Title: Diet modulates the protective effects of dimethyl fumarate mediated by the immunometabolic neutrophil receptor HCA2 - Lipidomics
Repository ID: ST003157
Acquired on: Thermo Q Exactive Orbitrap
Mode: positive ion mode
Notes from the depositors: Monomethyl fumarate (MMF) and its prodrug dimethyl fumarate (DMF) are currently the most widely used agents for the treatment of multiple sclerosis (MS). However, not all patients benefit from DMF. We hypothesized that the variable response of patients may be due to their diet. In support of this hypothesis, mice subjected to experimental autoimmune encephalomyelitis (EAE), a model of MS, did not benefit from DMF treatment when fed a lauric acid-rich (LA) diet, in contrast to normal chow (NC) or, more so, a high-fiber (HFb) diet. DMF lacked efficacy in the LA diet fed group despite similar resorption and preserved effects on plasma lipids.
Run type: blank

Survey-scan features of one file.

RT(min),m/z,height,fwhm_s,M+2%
1.88,561.230,5.1e4,12,-
1.88,322.179,3.1e4,13,-
1.90,556.275,5.6e4,13,-
1.90,280.227,2.7e4,9,-
1.90,412.320,2.3e4,12,-
1.92,367.237,2.2e5,7,3
1.92,278.211,5.1e4,10,-
1.92,521.104,4.5e4,13,-
1.92,459.134,4.3e4,13,-
1.92,529.103,2.2e4,13,-
1.95,323.159,2.6e5,10,-
1.95,395.206,1.9e5,10,6
1.95,611.296,1.2e5,9,8
1.95,512.285,9.9e4,12,5
1.95,679.283,5.5e4,10,18
1.95,391.146,5.3e4,13,-
1.95,385.129,5.3e4,12,-
1.95,453.117,5.1e4,13,-
1.95,623.329,4.6e4,7,-
1.95,685.299,4.4e4,9,-
1.95,617.311,4.3e4,7,-
1.95,467.132,4.2e4,13,-
1.95,753.286,4.1e4,10,-
1.95,399.145,3.5e4,12,-
1.95,691.316,3.5e4,10,-
1.95,358.168,2.9e4,10,-
1.95,324.195,2.9e4,7,-
1.95,426.156,2.8e4,13,-
1.95,370.211,2.8e4,9,-
1.95,467.227,2.7e4,10,-
1.95,701.272,2.7e4,7,-
1.95,741.254,2.7e4,10,27
1.95,387.162,2.6e4,10,-
1.95,468.384,2.5e4,13,-
1.95,646.306,2.4e4,7,-
1.95,327.077,2.3e4,9,-
1.95,505.183,2.3e4,13,-
1.95,469.089,2.2e4,10,-
1.97,489.209,3.0e5,12,6
1.97,599.263,1.2e5,9,10
1.97,352.152,5.9e4,9,-
1.97,401.101,5.1e4,10,-
1.97,621.251,5.0e4,7,27
1.97,673.266,4.7e4,10,31
1.97,605.278,4.6e4,9,-
1.97,334.235,3.9e4,12,-
1.97,905.449,3.7e4,7,-
1.97,447.101,3.6e4,13,22
1.97,893.416,2.9e4,7,-
1.97,415.117,2.6e4,7,-
1.97,483.105,2.5e4,10,-
1.97,769.257,2.4e4,7,-
1.97,689.239,2.4e4,7,-
2.00,581.371,8.0e4,13,28
2.00,379.113,4.0e4,12,-
2.00,535.120,3.5e4,14,-
2.00,534.270,3.0e4,10,-
2.00,631.268,2.2e4,9,-
2.00,441.084,2.2e4,12,-
2.02,299.175,3.0e4,10,-
2.05,511.194,1.1e5,13,-
2.05,343.131,4.4e4,10,-
2.05,506.239,4.1e4,13,-
2.09,478.322,6.3e4,16,-
2.09,321.242,4.3e4,12,-
2.09,365.136,2.4e4,10,-
2.12,305.247,1.7e5,10,2
2.12,293.175,5.1e4,10,-
2.12,367.107,2.5e4,10,40
2.14,336.251,6.8e4,11,-
2.21,268.263,9.9e4,10,-
2.21,393.309,9.8e4,10,-
2.21,355.152,5.2e4,11,-
2.21,279.232,2.4e4,31,-
2.24,371.327,1.8e5,10,3
2.24,796.543,2.6e4,11,16
2.26,383.204,8.7e4,10,-
2.26,300.290,7.0e4,10,-
2.26,752.517,3.1e4,11,-
2.26,370.212,2.7e4,12,-
2.26,569.108,2.4e4,15,-
2.26,349.141,2.3e4,10,-
2.28,425.134,4.0e4,12,-
2.28,708.490,3.2e4,11,13
2.28,501.121,2.2e4,14,-
2.30,357.147,1.7e5,12,4
2.30,318.240,6.6e4,21,-
2.30,301.141,5.6e4,11,-
2.30,281.172,4.6e4,10,-
2.30,493.122,2.7e4,12,-
2.33,664.461,4.3e4,15,-
2.33,332.331,3.0e4,10,-
2.33,620.437,2.4e4,11,-
2.35,411.094,1.5e5,11,18
2.35,576.411,2.2e4,11,-
2.37,399.179,9.6e4,10,5
2.37,577.384,7.8e4,18,6
2.37,325.321,2.7e4,11,-
2.40,341.108,3.0e4,15,-
2.40,299.062,2.9e4,15,-
2.44,443.205,1.0e5,10,-
2.44,258.279,3.9e4,11,-
2.44,319.284,2.5e4,11,-
2.47,317.208,2.3e4,10,-
2.49,363.310,9.1e4,10,-
2.49,487.230,6.5e4,10,-
2.49,460.293,4.9e4,11,-
2.49,380.336,3.4e4,11,-
2.51,504.319,7.9e4,10,-
2.51,531.256,4.6e4,11,-
2.54,326.377,1.1e5,14,-
2.54,424.362,1.1e5,11,6
2.54,407.336,5.9e4,11,-
2.54,429.318,4.7e4,11,-
2.54,451.362,4.1e4,12,-
2.56,468.388,2.8e5,12,5
2.56,512.415,2.7e5,11,6
2.56,339.157,2.4e5,11,4
2.56,556.441,1.5e5,12,8
2.56,425.213,1.2e5,9,-
2.56,548.345,1.0e5,11,-
2.56,600.467,9.4e4,14,8
2.56,592.371,8.4e4,11,-
2.56,688.519,7.7e4,12,-
2.56,636.398,7.0e4,11,-
2.56,281.294,6.0e4,11,-
2.56,680.424,5.7e4,11,-
2.56,473.344,5.3e4,9,-
2.56,732.545,5.2e4,14,-
2.56,407.144,5.2e4,11,-
2.56,655.325,4.0e4,8,-
2.56,687.330,4.0e4,8,-
2.56,575.282,3.4e4,12,-
2.56,724.450,3.3e4,12,-
2.56,776.572,3.1e4,14,-
2.56,551.117,2.8e4,8,-
2.56,898.608,2.8e4,15,-
2.56,768.476,2.5e4,9,-
2.59,644.493,7.8e4,12,12
2.59,854.582,6.4e4,12,-
2.59,475.131,5.3e4,9,-
2.59,380.183,5.1e4,9,-
2.59,658.472,2.7e4,11,-
2.61,810.556,9.8e4,11,-
2.61,412.188,5.0e4,13,-
2.61,299.257,2.7e4,12,-
2.61,515.235,2.4e4,8,-
2.63,371.161,1.9e5,13,5
2.63,439.149,5.2e4,13,-
2.63,583.123,3.8e4,13,-
2.63,501.120,2.2e4,10,-
2.65,722.503,1.2e5,11,18
2.65,766.529,1.2e5,12,12
2.65,520.339,6.5e4,10,-
2.65,507.136,3.9e4,13,-
2.65,297.278,2.7e4,49,-
2.65,569.107,2.6e4,13,-
2.65,570.420,2.6e4,9,-
2.67,678.477,1.5e5,9,-
2.67,355.367,3.0e4,9,-
2.67,572.292,2.8e4,10,-
2.67,526.394,2.4e4,9,-
2.70,504.305,2.2e5,10,3
2.70,464.312,1.3e5,10,-
2.70,445.231,1.0e5,9,-
2.70,634.451,9.4e4,10,-
2.70,320.255,5.2e4,19,-
2.70,423.187,4.0e4,9,-
2.76,590.425,8.5e4,12,-
2.78,546.399,6.2e4,11,-
2.78,440.276,3.1e4,9,-
2.80,502.373,5.7e4,11,-
2.80,341.352,5.5e4,11,-
2.85,515.383,3.2e5,12,6
2.85,402.357,4.8e4,10,-
2.85,458.346,2.9e4,8,-
2.87,664.429,1.3e5,12,10
2.87,514.376,3.1e4,19,-
2.87,529.381,2.2e4,11,-
2.89,996.702,3.3e4,11,-
2.92,952.676,5.9e4,14,21
2.92,485.355,4.9e4,9,-
2.92,507.368,4.1e4,10,-
2.94,908.649,1.2e5,12,18
2.94,463.341,5.7e4,9,-
2.94,383.183,4.8e4,8,-
2.94,299.257,4.0e4,15,-
2.94,702.498,2.7e4,11,-
2.96,864.623,2.8e5,11,16
2.96,453.164,3.8e4,16,-
2.96,455.213,2.9e4,11,-
2.98,619.443,9.6e4,15,7
2.98,896.461,8.3e4,12,-
2.98,562.308,4.9e4,11,-
2.98,658.472,3.3e4,10,-
3.01,399.356,1.6e5,9,-
3.01,421.338,1.2e5,8,-
3.01,341.107,7.9e4,10,-
3.01,695.410,7.6e4,14,-
3.01,296.293,6.8e4,11,-
3.01,441.328,6.4e4,11,-
3.01,570.419,6.0e4,11,-
3.01,614.445,5.4e4,10,-
3.03,385.177,2.0e5,16,-
3.03,299.060,9.0e4,11,-
3.03,482.367,8.7e4,10,-
3.03,508.187,7.8e4,7,-
3.03,426.203,7.2e4,14,-
3.03,445.118,5.8e4,11,28
3.03,549.317,5.5e4,9,-
3.03,357.346,5.5e4,8,-
3.03,426.335,4.9e4,7,-
3.03,322.076,4.6e4,10,-
3.03,878.638,4.2e4,15,-
3.03,747.563,4.1e4,10,-
3.03,297.081,3.6e4,11,-
3.03,372.100,3.6e4,8,-
3.03,540.327,3.3e4,11,-
3.03,690.456,3.1e4,8,-
3.03,297.297,2.8e4,6,-
3.03,281.049,2.5e4,11,-
3.05,543.413,1.2e5,10,-
3.05,526.393,8.5e4,9,-
3.05,834.612,5.8e4,14,-
3.05,715.518,5.7e4,8,-
3.05,501.085,3.6e4,8,-
3.05,597.137,2.5e4,13,-
3.05,410.802,2.3e4,8,-
3.07,251.045,6.2e4,10,-
3.07,434.324,6.1e4,10,-
3.07,302.937,4.7e4,66,-
3.07,521.151,3.5e4,15,-
3.07,507.270,3.4e4,5,-
3.10,599.334,2.8e5,10,65
3.10,671.492,1.2e5,8,-
3.10,490.327,9.9e4,7,-
3.10,746.559,9.8e4,11,-
3.10,438.340,8.6e4,8,-
3.10,250.178,6.2e4,8,-
3.10,372.251,4.9e4,7,-
3.10,413.265,4.7e4,108,-
3.10,408.394,3.6e4,8,-
3.10,347.335,3.6e4,12,-
3.10,703.537,2.9e4,14,-
3.10,259.089,2.7e4,66,-
3.10,465.376,2.6e4,7,-
3.12,482.403,1.8e5,11,-
3.12,627.465,1.3e5,8,-
3.12,427.208,1.1e5,7,-
3.12,570.455,1.0e5,15,-
3.12,377.324,6.2e4,7,-
3.12,316.187,6.1e4,66,-
3.12,393.296,5.9e4,103,-
3.12,381.260,2.9e4,45,-
3.12,324.000,2.4e4,15,-
3.17,652.415,2.8e5,8,-
3.17,438.376,1.3e5,10,-
3.21,755.338,2.5e5,14,-
3.24,600.218,3.2e5,14,-
3.34,609.335,3.0e5,7,-
3.42,540.443,1.7e5,7,-
3.42,751.435,1.7e5,6,-
3.44,682.359,7.9e4,4,-
3.44,336.324,4.9e4,4,-
3.46,352.319,1.4e5,11,-
3.46,654.328,1.2e5,8,-
3.49,374.300,1.3e5,9,-
3.49,425.284,5.9e4,5,-
3.51,543.412,1.4e5,12,-
3.51,269.098,1.3e5,8,-
3.51,639.428,2.7e4,5,-
3.53,674.459,1.9e5,9,-
3.53,702.533,1.2e5,10,-
3.53,312.361,1.1e5,8,-
3.53,439.264,2.4e4,6,-
3.53,759.220,2.2e4,8,-
3.55,311.163,5.3e4,9,-
3.55,452.356,3.9e4,10,-
3.55,426.299,3.2e4,12,-
3.55,250.176,2.6e4,8,-
3.55,677.400,2.5e4,9,-
3.57,658.508,1.3e5,10,10
3.57,400.283,9.2e4,9,-
3.57,412.283,8.0e4,9,-
3.57,333.144,4.7e4,10,-
3.61,614.482,1.4e5,10,-
3.64,381.260,5.8e4,45,-
3.66,571.460,5.2e4,10,-
3.66,481.330,3.0e4,8,-
3.68,527.433,5.9e4,11,-
3.68,442.294,3.3e4,8,-
3.70,642.438,2.5e4,9,-
3.72,324.325,2.5e5,10,-
3.72,482.404,2.5e5,10,5
3.72,521.383,5.4e4,7,-
3.72,1024.731,3.6e4,9,-
3.72,465.377,2.7e4,8,-
3.75,411.170,1.6e5,11,-
3.75,980.707,6.3e4,9,-
3.75,499.370,4.9e4,7,-
3.75,484.340,4.0e4,9,-
3.75,433.152,2.5e4,11,-
3.75,542.425,2.3e4,5,-
3.77,559.130,2.3e5,7,36
3.77,666.432,2.2e5,9,10
3.77,355.068,2.1e5,9,18
3.77,438.377,1.9e5,9,-
3.77,582.205,7.1e4,9,24
3.77,421.351,6.7e4,9,-
3.77,415.126,6.3e4,9,-
3.77,430.388,5.4e4,9,-
3.77,537.147,4.4e4,7,29
3.77,400.377,4.3e4,7,-
3.77,333.275,3.0e4,47,-
3.77,501.338,2.2e4,12,-
3.77,774.556,2.2e4,10,-
3.79,892.654,2.4e5,9,12
3.79,936.680,1.2e5,9,19
3.79,377.325,1.1e5,8,-
3.79,470.322,1.0e5,8,-
3.79,491.291,6.0e4,8,-
3.79,519.137,5.3e4,7,28
3.79,463.221,4.9e4,8,-
3.79,477.431,3.8e4,8,-
3.79,341.107,2.9e4,9,-
3.79,535.254,2.6e4,8,-
3.79,425.265,2.6e4,9,-
3.79,575.103,2.5e4,7,-
3.83,426.299,1.3e5,9,-
3.83,477.357,4.6e4,9,-
3.83,455.344,4.4e4,11,-
3.83,394.351,3.3e4,10,-
3.83,334.270,2.8e4,13,-
3.83,514.351,2.8e4,12,-
3.83,403.352,2.7e4,8,-
3.83,498.399,2.5e4,8,-
3.83,686.503,2.5e4,13,-
3.83,412.294,2.3e4,11,-
3.83,433.330,2.3e4,19,-
3.85,647.354,3.7e4,11,-
3.85,396.250,2.2e4,8,-
3.87,440.314,8.0e4,7,-
3.87,257.302,6.2e4,30,-
3.87,655.301,5.0e4,11,-
3.87,574.364,4.6e4,7,-
3.87,554.425,3.2e4,11,-
3.87,371.161,3.0e4,39,-
3.87,454.373,2.8e4,6,-
3.87,323.163,2.3e4,9,-
3.87,598.451,2.3e4,11,-
3.87,378.332,2.3e4,38,-
3.90,316.187,6.5e4,46,-
3.90,325.309,5.9e4,36,-
3.90,510.399,4.9e4,10,-
3.90,699.524,4.1e4,8,-
3.90,347.291,3.3e4,34,-
3.90,306.203,3.1e4,9,-
3.90,556.440,2.8e4,54,-
3.90,371.239,2.6e4,30,-
3.92,427.388,1.5e5,7,-
3.92,449.370,1.0e5,7,-
3.92,655.497,6.6e4,7,-
3.92,427.302,4.7e4,15,-
3.95,324.325,2.7e5,10,-
3.95,650.438,2.0e5,10,11
3.95,735.442,5.9e4,9,-
3.95,449.244,5.6e4,7,-
3.95,704.446,4.9e4,9,-
3.95,611.472,4.9e4,9,-
3.95,256.263,4.7e4,10,-
3.95,466.373,4.4e4,9,-
3.95,730.487,3.3e4,6,-
3.95,425.186,3.2e4,12,-
3.95,751.417,3.0e4,6,-
3.95,461.263,2.5e4,9,-
3.97,428.315,1.7e5,9,-
3.97,682.464,1.3e5,9,-
3.97,429.087,6.7e4,9,26
3.97,494.172,5.9e4,7,16
3.97,456.346,5.3e4,9,-
3.97,987.579,4.2e4,10,-
3.97,567.445,3.2e4,6,-
3.97,433.270,2.9e4,7,-
3.97,385.043,2.9e4,9,-
4.00,661.406,2.6e5,7,10
4.00,677.380,2.2e5,7,12
4.00,656.451,1.5e5,7,8
4.00,639.424,1.3e5,7,-
4.00,354.335,4.9e4,18,-
4.00,395.276,2.8e4,7,-
4.00,324.985,2.7e4,6,-
4.02,376.318,1.1e5,10,-
4.02,524.370,1.1e5,10,-
4.02,336.325,4.5e4,10,-
4.02,605.380,3.0e4,7,-
4.05,892.556,4.5e4,7,-
4.05,802.587,2.8e4,10,-
4.05,523.420,2.7e4,7,-
4.05,385.177,2.4e4,37,-
4.07,479.393,5.3e4,7,-
